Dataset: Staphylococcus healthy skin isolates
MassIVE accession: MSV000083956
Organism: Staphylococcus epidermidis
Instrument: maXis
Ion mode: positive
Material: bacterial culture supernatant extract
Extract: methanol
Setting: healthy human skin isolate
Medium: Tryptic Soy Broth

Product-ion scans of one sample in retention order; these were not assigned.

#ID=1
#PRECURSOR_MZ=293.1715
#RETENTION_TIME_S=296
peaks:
221.117 = 9
233.080 = 13
233.126 = 14
234.099 = 7
293.168 = 100
$$$$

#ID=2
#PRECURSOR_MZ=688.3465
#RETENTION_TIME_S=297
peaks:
116.067 = 4
183.149 = 42
211.143 = 62
229.156 = 11
250.061 = 15
268.072 = 33
269.073 = 6
326.208 = 100
327.208 = 23
328.212 = 5
335.147 = 55
336.148 = 14
363.149 = 33
364.149 = 11
460.145 = 4
460.199 = 19
461.198 = 7
573.280 = 37
574.280 = 8
688.347 = 20
$$$$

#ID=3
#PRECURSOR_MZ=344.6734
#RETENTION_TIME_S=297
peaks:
87.102 = 5
105.015 = 13
116.071 = 100
117.073 = 7
167.127 = 6
197.086 = 5
198.121 = 5
211.098 = 5
211.148 = 5
222.076 = 8
223.144 = 7
234.102 = 6
234.158 = 6
245.027 = 5
250.020 = 8
250.056 = 16
251.011 = 4
262.798 = 6
265.102 = 8
267.075 = 7
267.844 = 5
268.072 = 26
269.082 = 9
279.079 = 5
285.119 = 4
293.105 = 5
301.081 = 5
304.129 = 5
304.964 = 8
309.063 = 6
335.148 = 68
336.149 = 30
$$$$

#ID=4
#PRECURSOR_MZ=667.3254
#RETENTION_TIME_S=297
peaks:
213.072 = 7
264.111 = 50
265.113 = 8
292.108 = 100
293.112 = 19
294.099 = 6
$$$$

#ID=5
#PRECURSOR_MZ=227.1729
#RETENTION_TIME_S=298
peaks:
84.935 = 6
159.026 = 11
181.121 = 12
182.141 = 20
182.155 = 17
200.170 = 15
209.093 = 11
227.169 = 100
$$$$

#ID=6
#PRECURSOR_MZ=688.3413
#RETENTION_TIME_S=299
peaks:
116.070 = 8
116.974 = 7
157.090 = 7
167.079 = 12
183.150 = 40
184.158 = 9
211.105 = 9
211.136 = 45
217.081 = 8
226.124 = 10
229.153 = 8
243.080 = 10
244.071 = 7
250.061 = 36
254.129 = 9
264.125 = 8
268.067 = 50
269.069 = 8
270.091 = 7
279.081 = 9
280.092 = 9
286.145 = 7
316.056 = 10
326.206 = 100
327.200 = 8
335.150 = 53
335.192 = 9
336.145 = 10
363.148 = 49
364.136 = 10
455.234 = 11
460.211 = 20
573.284 = 62
574.286 = 17
621.961 = 8
688.343 = 48
$$$$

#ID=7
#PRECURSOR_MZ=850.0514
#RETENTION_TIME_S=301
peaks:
164.932 = 17
185.957 = 20
211.137 = 17
213.086 = 18
217.117 = 19
219.123 = 15
229.132 = 16
232.123 = 21
238.080 = 20
247.952 = 15
254.152 = 15
264.137 = 15
297.929 = 15
316.833 = 16
329.984 = 14
332.140 = 23
346.084 = 16
367.208 = 19
413.237 = 13
468.196 = 13
471.942 = 20
475.040 = 13
543.968 = 25
548.081 = 13
654.018 = 24
662.991 = 23
672.942 = 13
675.961 = 27
683.286 = 17
717.246 = 19
764.193 = 14
792.405 = 16
796.743 = 15
808.005 = 100
810.138 = 16
818.345 = 18
$$$$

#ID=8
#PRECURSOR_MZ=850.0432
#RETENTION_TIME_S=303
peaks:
165.938 = 9
173.124 = 12
183.148 = 21
236.975 = 11
237.969 = 14
245.174 = 11
317.931 = 14
333.206 = 17
356.157 = 10
394.198 = 13
431.948 = 13
447.140 = 10
451.940 = 11
501.997 = 11
513.234 = 13
527.120 = 12
534.135 = 10
534.334 = 10
543.867 = 17
544.587 = 11
559.276 = 12
563.926 = 14
563.983 = 21
583.321 = 10
616.347 = 16
642.150 = 11
645.318 = 17
652.727 = 15
655.983 = 11
658.149 = 14
675.969 = 27
693.956 = 12
793.109 = 13
808.001 = 100
808.957 = 13
850.047 = 18
$$$$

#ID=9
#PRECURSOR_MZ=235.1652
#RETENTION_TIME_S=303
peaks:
234.172 = 6
235.104 = 12
235.166 = 100
$$$$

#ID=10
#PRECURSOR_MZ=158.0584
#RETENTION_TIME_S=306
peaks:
118.075 = 13
121.106 = 9
158.062 = 100
$$$$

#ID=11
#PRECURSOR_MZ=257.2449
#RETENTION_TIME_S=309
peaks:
183.087 = 17
197.127 = 24
198.158 = 7
220.979 = 15
229.033 = 13
230.043 = 16
252.053 = 6
257.243 = 100
$$$$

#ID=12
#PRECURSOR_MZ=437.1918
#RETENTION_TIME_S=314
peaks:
109.091 = 3
151.115 = 3
169.051 = 3
197.085 = 2
197.130 = 2
203.014 = 3
209.089 = 3
246.074 = 2
279.189 = 2
295.187 = 3
323.171 = 4
381.698 = 1
396.855 = 2
430.219 = 3
434.263 = 1
437.195 = 100
$$$$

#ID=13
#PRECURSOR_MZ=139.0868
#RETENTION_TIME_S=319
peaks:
98.985 = 11
109.074 = 13
121.073 = 15
139.084 = 100
$$$$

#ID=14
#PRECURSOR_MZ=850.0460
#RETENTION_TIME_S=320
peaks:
162.998 = 19
175.985 = 9
214.120 = 11
227.106 = 17
233.087 = 20
246.921 = 14
248.805 = 15
282.841 = 17
323.092 = 13
350.915 = 15
376.739 = 10
392.949 = 27
411.200 = 17
431.967 = 18
435.229 = 12
450.844 = 12
451.975 = 14
473.257 = 18
498.812 = 15
506.278 = 16
517.139 = 14
517.253 = 10
545.911 = 13
563.947 = 13
583.852 = 13
607.119 = 12
613.062 = 12
655.122 = 11
675.972 = 10
781.114 = 11
802.998 = 12
807.914 = 11
807.955 = 10
808.007 = 100
810.013 = 13
846.376 = 13
$$$$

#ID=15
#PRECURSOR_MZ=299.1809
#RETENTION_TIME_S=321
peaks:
99.119 = 9
173.129 = 9
192.085 = 6
195.084 = 4
239.100 = 8
239.233 = 14
253.180 = 14
257.239 = 13
263.143 = 6
263.202 = 4
279.226 = 14
281.218 = 8
293.097 = 6
299.181 = 100
$$$$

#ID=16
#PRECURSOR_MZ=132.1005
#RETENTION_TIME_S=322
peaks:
86.097 = 32
132.101 = 100
$$$$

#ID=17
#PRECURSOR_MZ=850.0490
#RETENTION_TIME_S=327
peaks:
214.952 = 10
226.117 = 23
245.934 = 16
299.934 = 20
317.173 = 14
317.983 = 9
339.936 = 13
368.818 = 12
397.761 = 25
429.203 = 16
451.950 = 16
460.140 = 11
469.026 = 17
527.281 = 10
543.105 = 17
543.960 = 18
584.339 = 10
601.082 = 12
608.989 = 12
625.208 = 14
637.913 = 5
648.359 = 11
675.978 = 28
677.001 = 7
688.956 = 14
754.304 = 13
767.909 = 12
775.074 = 14
790.006 = 5
792.184 = 11
807.993 = 100
809.996 = 10
810.040 = 8
817.297 = 7
821.371 = 8
850.039 = 35
$$$$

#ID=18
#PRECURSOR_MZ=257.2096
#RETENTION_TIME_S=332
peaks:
93.070 = 23
95.047 = 22
95.086 = 19
97.062 = 27
137.096 = 12
197.105 = 13
203.088 = 14
214.968 = 13
239.203 = 13
257.207 = 100
$$$$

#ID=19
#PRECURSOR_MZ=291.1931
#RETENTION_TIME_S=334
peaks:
80.950 = 7
213.141 = 4
233.123 = 8
251.128 = 2
255.229 = 4
268.956 = 4
289.143 = 4
289.175 = 5
291.190 = 100
$$$$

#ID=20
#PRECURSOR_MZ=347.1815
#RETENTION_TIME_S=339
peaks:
110.070 = 13
195.105 = 12
229.154 = 7
235.815 = 8
251.154 = 10
289.157 = 14
291.116 = 12
306.036 = 9
341.146 = 12
345.199 = 8
347.178 = 100
$$$$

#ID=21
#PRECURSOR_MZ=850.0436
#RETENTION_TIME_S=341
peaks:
232.955 = 19
309.060 = 16
335.225 = 22
338.950 = 10
341.930 = 17
349.995 = 13
350.969 = 17
366.985 = 15
376.225 = 15
382.152 = 16
397.165 = 18
410.924 = 24
444.707 = 17
450.935 = 14
455.174 = 16
474.210 = 22
507.256 = 18
543.974 = 24
552.957 = 14
561.005 = 18
561.879 = 20
580.938 = 12
602.974 = 14
604.096 = 13
631.010 = 19
638.921 = 15
647.264 = 9
675.984 = 16
677.821 = 21
763.286 = 10
774.323 = 18
807.993 = 100
808.889 = 10
809.016 = 22
814.295 = 15
837.338 = 11
$$$$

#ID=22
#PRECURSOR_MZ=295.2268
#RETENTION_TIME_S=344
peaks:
137.055 = 19
165.054 = 36
172.078 = 9
221.076 = 6
221.115 = 100
221.142 = 7
221.756 = 4
222.116 = 9
249.218 = 11
277.074 = 13
277.177 = 87
277.207 = 27
278.191 = 11
280.136 = 5
295.227 = 93
$$$$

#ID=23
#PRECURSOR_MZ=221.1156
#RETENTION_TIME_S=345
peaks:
109.061 = 49
137.052 = 33
165.053 = 100
193.116 = 85
$$$$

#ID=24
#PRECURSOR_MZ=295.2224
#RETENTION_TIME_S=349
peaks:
141.085 = 22
151.084 = 29
195.120 = 22
248.784 = 8
254.948 = 15
255.256 = 5
277.215 = 18
279.238 = 28
293.229 = 32
295.222 = 100
$$$$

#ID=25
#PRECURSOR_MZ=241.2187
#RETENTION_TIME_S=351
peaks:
86.096 = 58
123.118 = 100
149.138 = 47
154.922 = 49
163.148 = 89
201.182 = 57
225.160 = 33
$$$$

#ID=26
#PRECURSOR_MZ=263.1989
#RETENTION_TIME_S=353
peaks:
91.042 = 16
97.078 = 14
116.069 = 20
137.953 = 16
145.998 = 15
206.085 = 11
206.126 = 20
227.188 = 11
239.024 = 25
263.201 = 100
$$$$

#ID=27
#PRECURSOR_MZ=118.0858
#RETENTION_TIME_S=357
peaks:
118.086 = 100
118.525 = 3
$$$$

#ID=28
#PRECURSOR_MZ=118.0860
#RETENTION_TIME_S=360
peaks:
118.063 = 12
118.084 = 100
118.298 = 5
$$$$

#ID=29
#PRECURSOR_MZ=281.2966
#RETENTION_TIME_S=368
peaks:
95.085 = 100
149.011 = 49
173.012 = 74
195.181 = 40
232.089 = 57
257.063 = 79
264.238 = 41
$$$$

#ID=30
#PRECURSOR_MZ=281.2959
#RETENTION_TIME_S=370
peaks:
149.130 = 19
197.129 = 17
202.014 = 12
234.179 = 21
252.109 = 24
263.155 = 18
263.244 = 21
279.154 = 14
281.295 = 100
$$$$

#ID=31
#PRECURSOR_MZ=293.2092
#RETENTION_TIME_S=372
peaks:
277.178 = 3
293.210 = 100
$$$$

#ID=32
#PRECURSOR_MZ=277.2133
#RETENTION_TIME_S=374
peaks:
83.076 = 6
135.116 = 6
191.087 = 5
213.947 = 8
219.096 = 3
221.095 = 4
222.119 = 7
231.111 = 7
275.274 = 6
277.214 = 100
$$$$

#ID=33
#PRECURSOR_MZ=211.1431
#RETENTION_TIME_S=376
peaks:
136.929 = 62
149.054 = 40
183.149 = 100
184.156 = 53
$$$$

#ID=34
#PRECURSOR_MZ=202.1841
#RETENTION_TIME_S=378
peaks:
95.085 = 77
103.079 = 86
125.097 = 100
161.101 = 60
164.927 = 69
165.151 = 79
183.143 = 53
$$$$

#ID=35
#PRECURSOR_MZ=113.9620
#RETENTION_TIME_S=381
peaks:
113.056 = 17
113.967 = 23
114.091 = 100
$$$$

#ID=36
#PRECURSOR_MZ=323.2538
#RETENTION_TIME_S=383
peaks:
112.054 = 12
261.105 = 6
285.043 = 3
289.112 = 6
305.283 = 4
307.208 = 7
323.253 = 100
$$$$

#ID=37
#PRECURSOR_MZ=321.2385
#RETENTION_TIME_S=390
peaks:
138.904 = 2
164.908 = 8
257.995 = 6
279.913 = 8
319.122 = 8
319.188 = 7
321.234 = 100
$$$$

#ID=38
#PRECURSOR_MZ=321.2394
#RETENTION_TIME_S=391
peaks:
80.917 = 88
181.107 = 100
186.125 = 83
196.145 = 65
262.098 = 42
317.114 = 68
$$$$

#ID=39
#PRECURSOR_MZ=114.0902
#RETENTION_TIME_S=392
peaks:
113.964 = 34
114.086 = 100
$$$$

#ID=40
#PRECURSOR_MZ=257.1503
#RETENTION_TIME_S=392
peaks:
179.174 = 13
202.927 = 12
210.072 = 13
237.137 = 12
257.147 = 100
$$$$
